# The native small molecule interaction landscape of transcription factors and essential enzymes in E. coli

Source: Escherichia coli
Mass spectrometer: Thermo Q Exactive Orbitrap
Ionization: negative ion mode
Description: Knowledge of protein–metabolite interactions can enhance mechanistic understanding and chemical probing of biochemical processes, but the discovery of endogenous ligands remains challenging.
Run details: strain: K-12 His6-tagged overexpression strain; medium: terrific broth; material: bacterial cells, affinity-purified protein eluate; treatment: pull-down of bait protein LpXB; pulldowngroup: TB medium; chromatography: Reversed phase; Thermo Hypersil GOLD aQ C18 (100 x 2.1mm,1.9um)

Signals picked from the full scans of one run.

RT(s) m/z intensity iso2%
132 130.925 2.3e4 -
132 187.115 1.6e4 -
132 1281.977 1.2e4 -
134 125.899 1.9e4 -
134 149.933 1.4e4 -
134 123.055 1.3e4 -
134 120.080 1.1e4 -
134 129.029 1.1e4 -
135 270.812 7.8e4 -
135 283.155 1.5e4 -
135 247.170 1.4e4 -
135 293.175 1.4e4 -
135 193.107 1.2e4 -
135 116.024 1.2e4 -
135 107.049 1.2e4 -
135 186.121 1.1e4 -
136 134.024 1.1e4 -
136 297.959 1.0e4 -
138 192.925 1.9e4 -
138 133.065 1.8e4 -
138 320.872 1.3e4 -
139 134.922 1.2e4 -
139 311.295 1.1e4 -
139 191.019 1.0e4 -
140 325.293 2.6e4 -
140 452.817 1.6e4 -
140 147.044 1.4e4 -
140 209.154 1.4e4 -
143 215.905 3.4e4 -
143 125.899 1.8e4 -
143 142.899 1.0e4 -
144 346.852 2.4e4 -
144 285.271 1.3e4 -
144 180.066 1.3e4 -
144 241.071 1.2e4 -
145 558.780 1.4e4 -
145 225.076 1.3e4 -
149 492.809 1.5e4 -
149 426.837 1.1e4 -
150 125.899 2.3e4 -
